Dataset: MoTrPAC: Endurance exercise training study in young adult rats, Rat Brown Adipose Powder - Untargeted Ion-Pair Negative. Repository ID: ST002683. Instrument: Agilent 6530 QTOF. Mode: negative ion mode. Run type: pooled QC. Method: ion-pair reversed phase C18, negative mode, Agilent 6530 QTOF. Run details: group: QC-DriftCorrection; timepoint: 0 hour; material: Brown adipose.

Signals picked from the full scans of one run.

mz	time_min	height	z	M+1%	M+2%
416.284	15.72	3.2e3	-	-	-
1122.996	15.72	2.6e3	1	28	-
567.342	15.72	2.5e3	-	-	-
481.124	15.72	2.4e3	-	-	-
1166.697	15.73	6.9e3	-	-	-
494.300	15.73	4.8e3	-	-	-
631.470	15.73	3.6e3	1	51	-
565.287	15.75	5.8e3	-	-	-
540.367	15.75	4.5e3	1	49	-
735.243	15.75	3.9e3	1	41	-
650.265	15.75	3.6e3	1	33	-
384.312	15.75	3.2e3	-	-	-
626.349	15.75	2.8e3	-	-	-
905.197	15.75	2.5e3	-	-	-
577.309	15.75	2.2e3	-	-	-
543.342	15.77	1.0e4	1	34	9
411.252	15.77	8.6e3	-	-	-
706.313	15.77	3.3e3	1	38	-
450.299	15.77	2.8e3	-	-	-
820.218	15.77	2.7e3	-	-	-
1108.716	15.78	6.7e3	1	55	-
852.612	15.78	5.4e3	1	61	-
667.356	15.78	4.9e3	1	47	-
805.440	15.78	3.7e3	1	59	-
1051.517	15.78	2.2e3	1	49	-
1180.196	15.80	8.5e3	1	33	16
1193.693	15.80	5.2e3	1	49	-
664.382	15.80	4.5e3	-	-	-
834.531	15.80	2.4e3	1	52	-
415.307	15.83	1.0e4	1	31	-
974.384	15.83	4.4e3	1	61	-
1059.361	15.83	2.6e3	1	43	-
472.245	15.83	2.5e3	-	-	-
569.359	15.85	7.4e3	1	25	-
953.042	15.85	3.1e3	-	-	-
596.355	15.85	2.6e3	-	-	-
613.339	15.85	2.4e3	-	-	-
602.350	15.87	7.1e3	-	-	-
610.374	15.87	5.9e3	1	63	21
316.921	15.87	5.3e3	-	-	-
495.140	15.87	2.2e3	-	-	-
495.304	15.87	2.1e3	-	-	-
566.381	15.87	2.1e3	1	45	-
996.742	15.88	9.9e3	-	-	-
401.899	15.88	9.8e3	-	-	-
701.400	15.88	2.2e3	-	-	-
715.416	15.90	7.3e3	1	41	-
1038.019	15.90	2.9e3	1	21	-
755.446	15.90	2.8e3	1	51	-
712.441	15.90	2.6e3	-	-	-
744.288	15.92	9.2e3	1	29	-
829.266	15.92	6.5e3	1	38	-
1054.351	15.92	4.4e3	1	50	-
250.145	15.92	4.3e3	-	-	-
999.222	15.92	4.2e3	-	-	-
1084.199	15.92	4.0e3	-	-	-
1169.177	15.92	3.0e3	-	-	-
868.064	15.92	2.7e3	-	-	-
821.451	15.92	2.7e3	-	-	-
390.227	15.93	8.1e3	1	18	-
387.252	15.93	5.5e3	1	40	-
1075.154	15.93	5.5e3	-	-	-
489.357	15.93	3.0e3	1	40	-
571.357	15.93	2.7e3	-	-	-
491.322	15.93	2.7e3	-	-	-
161.093	15.93	2.3e3	-	-	-
905.198	15.95	9.4e3	1	36	-
990.175	15.95	7.8e3	1	35	-
486.381	15.95	5.2e3	1	32	-
970.673	15.95	5.1e3	-	-	-
983.609	15.95	4.8e3	1	53	-
1160.131	15.95	4.7e3	-	-	-
961.626	15.97	9.1e3	1	64	19
1173.630	15.97	7.4e3	1	57	12
543.306	15.97	5.0e3	-	-	-
828.613	15.97	4.6e3	1	67	-
1075.714	15.97	4.1e3	1	57	-
647.291	15.97	3.3e3	1	39	-
834.533	15.98	3.8e3	-	-	-
500.264	15.98	3.6e3	1	29	-
644.317	15.98	3.2e3	1	37	-
727.592	15.98	2.4e3	1	60	-
415.307	16.00	8.2e3	-	-	-
1190.721	16.00	6.2e3	1	66	25
749.358	16.00	5.9e3	1	36	-
437.268	16.00	5.7e3	1	41	-
835.546	16.00	4.4e3	1	53	22
1187.744	16.00	3.4e3	1	81	-
610.408	16.00	3.3e3	-	-	-
568.363	16.02	1.1e4	1	31	-
558.332	16.02	5.0e3	1	33	55
143.992	16.02	4.5e3	-	-	-
746.385	16.02	4.2e3	1	44	-
848.549	16.02	2.8e3	-	-	-
441.250	16.02	2.2e3	-	-	-
355.265	16.03	7.5e3	1	33	-
752.334	16.03	4.3e3	1	37	13
523.328	16.03	3.2e3	-	-	-
506.326	16.05	6.6e3	1	37	-
391.253	16.05	2.4e3	-	-	-
293.249	16.05	2.1e3	-	-	-
1056.819	16.07	4.0e3	1	62	-
945.578	16.07	2.6e3	1	81	-
948.553	16.07	2.5e3	1	64	-
422.214	16.08	1.0e4	1	29	-
419.240	16.08	9.7e3	1	22	-
615.459	16.08	9.1e3	1	41	-
861.601	16.08	7.4e3	-	-	-
437.144	16.08	7.3e3	1	20	43
618.433	16.08	4.9e3	1	36	-
811.678	16.08	4.3e3	1	32	-
425.188	16.08	4.2e3	-	-	-
630.387	16.08	2.5e3	1	45	35
608.393	16.10	4.6e3	1	34	-
504.217	16.10	2.5e3	-	-	-
611.368	16.12	8.3e3	-	-	-
549.344	16.12	3.5e3	1	41	-
1097.223	16.12	2.3e3	-	-	-
923.865	16.12	2.1e3	1	62	-
1180.194	16.17	1.0e4	1	39	-
537.489	16.17	6.6e3	1	40	11
559.470	16.17	5.7e3	1	28	-
1096.220	16.18	5.6e3	-	-	-
732.454	16.18	5.0e3	1	42	-
854.628	16.18	4.5e3	1	60	-
669.461	16.18	4.3e3	-	-	-
416.242	16.20	9.5e3	1	26	-
413.268	16.20	6.6e3	1	29	-
611.544	16.20	4.5e3	1	49	51
886.613	16.20	3.9e3	1	46	22
720.480	16.20	2.1e3	-	-	-
667.489	16.22	1.0e4	1	42	-
445.255	16.22	9.7e3	1	29	-
670.463	16.22	9.0e3	1	47	14
451.204	16.22	7.3e3	1	23	-
889.724	16.22	5.7e3	1	55	-
889.588	16.22	3.6e3	1	60	-
717.504	16.22	2.5e3	-	-	-
463.160	16.23	9.9e3	1	20	41
530.233	16.23	3.1e3	1	37	-
533.207	16.23	2.6e3	-	-	-
752.468	16.23	2.2e3	-	-	-
130.944	16.25	4.7e3	-	-	-
460.185	16.25	3.1e3	-	-	-
818.627	16.25	2.5e3	-	-	-
684.346	16.27	3.5e3	-	-	-
771.480	16.27	3.1e3	1	37	-
719.247	16.28	6.6e3	1	28	-
549.292	16.30	8.8e3	1	34	12
634.270	16.30	7.6e3	1	23	-
804.225	16.30	5.3e3	1	29	-
578.351	16.30	4.2e3	1	49	22
974.179	16.30	3.8e3	1	39	-
889.202	16.30	3.4e3	1	38	-
1059.156	16.30	2.7e3	-	-	-
1144.135	16.30	2.2e3	1	34	-
953.041	16.32	3.4e3	-	-	-
352.246	16.32	2.2e3	-	-	-
373.296	16.33	4.0e3	1	28	-
569.358	16.35	3.8e3	1	42	-
351.251	16.35	2.7e3	-	-	-
418.299	16.35	2.1e3	-	-	-
1038.019	16.37	3.4e3	1	30	-
580.117	16.37	2.7e3	-	-	-
354.226	16.37	2.2e3	-	-	-
492.320	16.38	3.6e3	1	40	-
708.327	16.40	3.7e3	1	49	-
391.291	16.40	2.7e3	-	-	-
389.267	16.43	6.0e3	1	23	-
443.248	16.43	4.5e3	1	39	16
684.346	16.43	3.9e3	1	31	-
604.365	16.43	3.5e3	-	-	-
854.300	16.43	3.5e3	1	35	-
467.288	16.43	3.2e3	-	-	-
444.316	16.43	2.8e3	-	-	-
1166.697	16.45	9.8e3	-	-	-
596.394	16.45	6.9e3	1	37	14
392.242	16.45	6.0e3	-	-	-
386.328	16.45	4.1e3	-	-	-
1122.996	16.45	2.9e3	1	37	-
939.277	16.45	2.8e3	1	32	-
506.243	16.45	2.5e3	1	39	-
1039.231	16.45	2.4e3	-	-	-
769.323	16.45	2.2e3	1	37	-
852.543	16.48	3.5e3	-	-	-
651.079	16.48	2.9e3	-	-	-
357.280	16.50	3.3e3	1	28	-
848.563	16.50	3.1e3	-	-	-
417.324	16.52	2.1e3	-	-	-
351.251	16.53	5.0e3	-	-	-
354.228	16.53	3.5e3	-	-	-
466.330	16.55	2.1e3	-	-	-
445.368	16.58	3.0e3	-	-	-
571.372	16.60	5.1e3	1	40	-
748.486	16.60	3.2e3	1	49	-
772.514	16.60	2.3e3	1	49	-
459.330	16.61	4.9e3	1	26	-
1021.495	16.61	2.8e3	1	39	-
767.563	16.63	3.1e3	-	-	-
572.311	16.65	3.3e3	-	-	-
